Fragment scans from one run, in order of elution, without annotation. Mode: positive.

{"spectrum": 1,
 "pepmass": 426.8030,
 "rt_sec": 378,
 "data": [[399.2150,10],[346.1891,25],[329.1821,15],[328.1800,100],[320.2110,9],[311.1729,17],[310.1692,80],[303.2043,11],[302.2002,75],[285.1955,16],[284.1896,89],[272.2211,13],[267.1822,7],[266.1794,74],[264.1644,8],[259.1584,16],[252.2679,8],[241.1466,17],[223.1367,16],[183.1746,8],[95.0875,6],[90.0559,60]]}

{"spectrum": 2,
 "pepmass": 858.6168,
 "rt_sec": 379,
 "data": [[758.4741,7],[317.1898,17],[316.1864,100]]}

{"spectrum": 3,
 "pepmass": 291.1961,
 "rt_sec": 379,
 "data": [[285.1949,27],[284.1909,100],[282.1798,12],[270.1741,11],[267.1794,8],[266.1791,86],[264.1607,11],[259.1582,20],[254.2120,10],[243.1609,11],[242.1470,9],[241.1475,25],[235.0589,8],[223.1404,23],[164.0249,12],[146.0106,7],[142.9899,11],[128.0056,7],[112.0366,7],[95.0870,8],[90.0562,9],[81.9988,8]]}

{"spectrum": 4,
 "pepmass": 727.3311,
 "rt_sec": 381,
 "data": [[727.3311,100],[627.4003,2],[626.3909,1],[625.3909,1],[603.3705,1],[459.3540,1],[455.2943,1],[454.2910,4],[436.2783,1],[321.2413,1],[316.1832,2],[314.2783,5],[313.2733,18],[294.2007,1],[282.2782,1],[277.2177,1],[233.1935,1]]}

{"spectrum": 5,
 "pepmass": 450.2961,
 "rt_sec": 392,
 "data": [[450.2926,100],[448.2747,14],[447.2383,11],[314.2772,11],[313.2743,73],[296.2965,30],[279.2870,14],[278.2833,43],[233.1894,18]]}

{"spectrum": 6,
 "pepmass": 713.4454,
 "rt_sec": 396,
 "data": [[713.4460,100],[133.0865,1]]}

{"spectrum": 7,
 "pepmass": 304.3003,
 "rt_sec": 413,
 "data": [[304.3000,100],[80.0504,23]]}

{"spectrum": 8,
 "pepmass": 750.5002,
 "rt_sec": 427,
 "data": [[750.4951,89],[667.4019,17],[449.2862,43],[345.2387,31],[321.2346,21],[278.2204,15],[277.2159,75],[233.1917,39],[219.1267,23],[175.0977,17],[165.0930,20],[121.0670,31],[89.0577,15],[87.0449,100]]}

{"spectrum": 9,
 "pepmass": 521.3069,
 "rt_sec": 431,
 "data": [[521.3115,100],[518.3749,6],[343.2173,2],[208.0419,4],[184.0740,12],[128.9526,2]]}

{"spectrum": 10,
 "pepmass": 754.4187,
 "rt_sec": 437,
 "data": [[754.4172,100],[752.5139,2],[751.4885,4],[695.4291,1],[343.2244,2],[277.2182,2],[233.1895,2],[133.0878,1]]}

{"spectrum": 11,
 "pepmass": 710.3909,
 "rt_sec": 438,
 "data": [[710.3899,100],[708.4818,2],[707.4409,2],[691.4613,1],[652.4145,1],[651.4076,2],[277.2163,2],[177.1171,1],[133.0881,1]]}

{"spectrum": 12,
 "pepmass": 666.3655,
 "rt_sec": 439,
 "data": [[666.3652,100],[664.4634,2],[664.4130,1],[663.4217,3],[609.3890,1],[608.3853,1],[607.3752,2],[343.2176,1],[278.2164,1],[277.2182,1],[233.1877,1],[177.1122,1],[165.0918,1],[147.0813,1],[133.0895,1],[89.0624,1]]}

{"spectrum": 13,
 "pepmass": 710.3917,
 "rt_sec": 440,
 "data": [[710.3918,100],[707.4407,5],[651.4099,2],[277.2157,4],[177.1138,3],[165.0922,2],[89.0604,3]]}

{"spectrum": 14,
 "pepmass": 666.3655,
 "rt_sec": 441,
 "data": [[666.3667,100],[664.4288,3],[663.4296,5],[607.3809,3],[277.2211,3],[234.1932,1],[209.1157,2],[133.0866,2]]}

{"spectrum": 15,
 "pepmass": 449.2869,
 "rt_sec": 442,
 "data": [[449.2887,100],[447.2695,28]]}

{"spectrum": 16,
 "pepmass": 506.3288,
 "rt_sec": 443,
 "data": [[490.3181,11],[489.3233,36],[488.3197,100],[208.0401,11],[171.0950,4],[140.0536,11]]}

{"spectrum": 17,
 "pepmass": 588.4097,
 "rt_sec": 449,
 "data": [[588.4150,23],[585.5514,11],[277.2189,29],[234.1928,10],[233.1919,25],[121.0662,13],[101.0595,100]]}

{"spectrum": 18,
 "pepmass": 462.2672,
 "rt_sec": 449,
 "data": [[462.2660,100],[446.2588,7],[445.2602,27],[444.2572,79],[416.2639,4],[210.0356,3],[209.0497,9],[208.0432,43]]}

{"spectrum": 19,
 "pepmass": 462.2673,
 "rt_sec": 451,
 "data": [[462.2677,100],[446.2590,7],[445.2610,26],[444.2565,79],[416.2640,3],[209.0466,8],[208.0437,47]]}

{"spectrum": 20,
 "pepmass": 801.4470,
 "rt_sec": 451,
 "data": [[647.4070,8],[646.4075,33],[645.4041,79],[538.5200,11],[494.3059,5],[409.2173,7],[255.2149,16],[254.2115,100],[113.0604,19],[69.0349,6]]}

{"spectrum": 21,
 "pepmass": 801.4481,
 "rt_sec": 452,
 "data": [[647.4070,11],[646.4069,33],[645.4028,66],[539.5199,6],[538.5190,12],[494.3051,5],[409.2159,8],[255.2148,22],[254.2117,100],[227.0493,5],[113.0608,24],[69.0352,10]]}

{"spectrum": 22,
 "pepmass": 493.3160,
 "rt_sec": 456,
 "data": [[493.3125,100],[491.3330,20],[475.3050,4],[474.3122,5],[80.9480,4]]}

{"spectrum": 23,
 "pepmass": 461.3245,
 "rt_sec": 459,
 "data": [[461.3205,100],[445.2595,5],[444.2573,16],[406.2666,4],[405.2599,28],[375.2165,6],[299.0660,6],[225.0412,4],[223.0659,4],[208.0431,10],[207.0314,5],[199.0932,5],[171.0609,6],[165.0922,5],[149.0958,8],[142.0575,7],[133.0894,4],[127.0385,9],[112.0514,10],[111.0404,4]]}

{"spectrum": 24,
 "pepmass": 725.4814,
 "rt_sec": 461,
 "data": [[725.4813,100],[722.5413,1],[373.2434,1],[194.1172,2],[129.1023,1]]}

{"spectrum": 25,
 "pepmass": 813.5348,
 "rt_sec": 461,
 "data": [[813.5338,100],[810.5652,2],[809.5692,1],[553.5397,1],[552.5397,1],[234.1870,1],[184.0751,1],[133.0849,1]]}

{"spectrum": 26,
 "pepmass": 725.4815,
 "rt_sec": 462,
 "data": [[725.4818,100],[722.5190,1]]}

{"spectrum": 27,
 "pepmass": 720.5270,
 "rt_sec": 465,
 "data": [[720.5220,58],[704.5179,9],[703.4962,13],[647.4395,25],[591.3732,18],[535.3116,22],[333.2756,38],[278.2148,11],[277.2139,28],[255.1547,9],[233.1925,13],[221.1525,22],[209.1161,14],[178.1120,9],[177.1116,46],[165.0914,26],[147.0755,22],[133.0863,100],[89.0609,43]]}

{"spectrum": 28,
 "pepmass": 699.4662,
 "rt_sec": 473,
 "data": [[699.4655,100],[337.2068,5],[326.2089,4],[129.0915,6]]}

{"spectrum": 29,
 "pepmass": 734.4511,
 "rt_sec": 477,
 "data": [[734.4487,100],[731.5182,3],[306.2773,8],[304.2655,3],[177.1119,3],[133.0872,7],[89.0605,3]]}

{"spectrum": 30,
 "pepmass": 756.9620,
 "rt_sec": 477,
 "data": [[756.9687,100],[712.9341,7],[464.2851,12],[133.0856,6]]}

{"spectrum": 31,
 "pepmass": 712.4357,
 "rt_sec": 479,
 "data": [[712.4367,100],[709.9346,2],[669.4146,2],[234.1957,2],[177.1091,3],[144.0784,2],[142.9389,2],[134.0880,4],[133.0857,4],[89.0604,4]]}

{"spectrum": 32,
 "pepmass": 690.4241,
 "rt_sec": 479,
 "data": [[690.4227,100],[552.5356,7],[133.0875,3],[89.0611,3]]}

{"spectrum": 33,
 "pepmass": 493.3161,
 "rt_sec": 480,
 "data": [[493.3136,90],[363.1722,9],[205.1233,5],[166.0949,24],[165.0914,100]]}

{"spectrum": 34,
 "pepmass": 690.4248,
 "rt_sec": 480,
 "data": [[690.4232,100],[552.5306,5],[428.2805,2],[166.0901,2],[133.0850,2],[89.0604,5]]}

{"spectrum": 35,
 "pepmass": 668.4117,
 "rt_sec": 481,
 "data": [[668.4105,100],[665.8973,2],[665.4750,2],[665.4047,2],[554.3325,3],[185.9882,2],[133.0843,4]]}

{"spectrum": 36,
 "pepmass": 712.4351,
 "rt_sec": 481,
 "data": [[712.4313,100],[668.9097,13],[668.4051,12],[144.0774,6],[129.1047,6],[89.0612,8]]}

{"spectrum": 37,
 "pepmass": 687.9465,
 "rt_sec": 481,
 "data": [[646.3906,100],[177.1119,57],[155.1017,80],[133.0863,93],[90.9797,56],[89.0589,54]]}

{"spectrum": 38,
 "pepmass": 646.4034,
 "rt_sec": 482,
 "data": [[646.4016,100],[644.0234,3],[643.8984,2],[643.4376,2],[643.3819,2],[519.2664,2],[214.0965,2],[177.1144,3],[144.0786,2],[133.0860,6],[89.0598,4]]}

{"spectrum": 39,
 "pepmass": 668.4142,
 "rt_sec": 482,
 "data": [[668.4146,100],[133.0915,2]]}

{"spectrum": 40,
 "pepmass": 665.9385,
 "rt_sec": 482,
 "data": [[624.4050,22],[524.4838,21],[523.5356,52],[523.4802,38],[522.5267,100],[133.0877,55]]}

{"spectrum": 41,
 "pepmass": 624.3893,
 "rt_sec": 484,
 "data": [[624.3887,6],[622.0335,100],[540.0104,12],[477.9931,5]]}

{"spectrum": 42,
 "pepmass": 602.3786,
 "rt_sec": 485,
 "data": [[602.3740,100],[177.1162,2],[89.0613,4]]}

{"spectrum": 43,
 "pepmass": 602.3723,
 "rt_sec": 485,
 "data": [[602.3714,100],[140.0655,2],[135.1178,2],[133.0882,3],[89.0582,2]]}

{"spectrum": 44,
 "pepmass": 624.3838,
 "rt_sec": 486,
 "data": [[622.0286,100],[540.0057,12]]}

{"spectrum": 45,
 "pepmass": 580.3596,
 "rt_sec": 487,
 "data": [[580.3580,100],[239.1085,3],[184.1716,3]]}

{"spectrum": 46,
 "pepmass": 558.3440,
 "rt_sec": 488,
 "data": [[558.3456,100],[556.3469,10],[185.9888,9],[159.1156,3],[124.9360,8]]}

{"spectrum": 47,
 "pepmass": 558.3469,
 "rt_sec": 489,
 "data": [[558.3443,100],[556.3488,6],[185.9901,15]]}

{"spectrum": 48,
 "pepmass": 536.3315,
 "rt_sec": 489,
 "data": [[536.3348,100],[497.2769,11],[164.0100,44],[142.0233,6],[133.1003,6],[120.9658,47]]}

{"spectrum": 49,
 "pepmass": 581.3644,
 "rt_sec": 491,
 "data": [[581.3660,100],[580.8563,13],[580.3582,23]]}

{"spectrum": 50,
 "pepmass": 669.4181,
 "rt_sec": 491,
 "data": [[669.4192,100],[667.9003,7],[667.4008,7],[534.5321,4]]}

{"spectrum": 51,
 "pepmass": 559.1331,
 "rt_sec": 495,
 "data": [[559.1308,100],[557.3620,5],[556.3477,6],[358.0629,5],[357.0677,14],[355.0714,6],[302.2115,5],[301.2111,33],[301.0597,11],[300.0641,7],[287.0042,5],[285.0065,4],[283.0506,8],[269.0005,8],[267.0049,5],[227.0457,7],[225.0428,8],[224.0629,11],[223.0649,20],[185.9911,7],[124.9372,5],[73.0495,5]]}

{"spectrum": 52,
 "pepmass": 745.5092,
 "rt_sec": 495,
 "data": [[745.5081,100],[357.2781,2],[310.2817,1],[309.2780,1],[308.2881,1],[307.2824,4],[306.2773,3]]}

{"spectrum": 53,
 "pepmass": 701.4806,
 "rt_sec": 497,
 "data": [[701.4821,100],[564.5314,2],[311.2946,1],[310.2813,2],[185.0771,1],[184.0739,24],[124.9994,1]]}

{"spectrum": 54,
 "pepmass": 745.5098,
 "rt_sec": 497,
 "data": [[745.5076,100],[743.4698,2],[568.3488,2],[464.2819,4],[308.2856,4],[307.2818,5],[306.2781,7],[117.0949,2]]}

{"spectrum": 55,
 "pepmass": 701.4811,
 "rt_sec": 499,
 "data": [[701.4802,100],[564.5384,5],[185.0761,3],[184.0738,48]]}

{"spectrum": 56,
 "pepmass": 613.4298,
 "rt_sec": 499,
 "data": [[613.4280,100],[611.4163,1],[556.3582,1],[331.1775,1],[328.2315,2],[327.2263,1]]}

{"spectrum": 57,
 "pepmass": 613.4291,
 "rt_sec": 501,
 "data": [[613.4290,100],[611.4279,2],[331.1785,1],[328.2322,5],[327.2272,5],[310.2822,1],[309.2766,1]]}

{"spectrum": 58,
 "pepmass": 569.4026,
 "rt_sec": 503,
 "data": [[569.4005,100],[567.5618,16],[567.5020,3],[567.3738,4],[566.5632,35],[366.3768,4],[185.1726,12],[184.1692,35]]}

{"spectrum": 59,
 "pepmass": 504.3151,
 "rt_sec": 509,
 "data": [[504.3162,100],[501.3922,4],[487.2997,6],[486.3024,37],[486.2343,4],[460.3210,9],[459.3150,25],[458.3101,48],[209.0424,5],[208.0436,30],[165.0924,4],[155.0104,4]]}

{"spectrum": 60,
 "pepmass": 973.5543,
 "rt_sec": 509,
 "data": [[973.5557,100],[971.5474,1],[861.5006,1],[537.3405,1],[133.0864,1]]}

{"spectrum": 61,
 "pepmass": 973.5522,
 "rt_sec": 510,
 "data": [[973.5555,100],[864.5052,1],[862.4985,1],[861.5135,2],[790.9625,1],[537.3517,1],[274.1134,1]]}

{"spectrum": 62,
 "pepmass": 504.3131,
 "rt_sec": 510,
 "data": [[504.3141,100],[487.3123,8],[486.3023,31],[461.3028,7],[460.3151,10],[459.3096,15],[458.3107,75],[209.0452,8],[208.0429,17],[128.9556,7]]}

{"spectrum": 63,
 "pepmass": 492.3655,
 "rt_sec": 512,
 "data": [[492.3639,100],[421.3456,11],[293.1946,7],[292.1883,60]]}

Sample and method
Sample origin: Homo sapiens
Mass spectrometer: maXis
Preparation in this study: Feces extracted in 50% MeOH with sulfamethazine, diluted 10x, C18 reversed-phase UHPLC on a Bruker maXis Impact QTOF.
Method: C18 RP-UHPLC, Bruker maXis Impact
Material: feces
Extract: 50% methanol
Treatment: with buffer
Clinical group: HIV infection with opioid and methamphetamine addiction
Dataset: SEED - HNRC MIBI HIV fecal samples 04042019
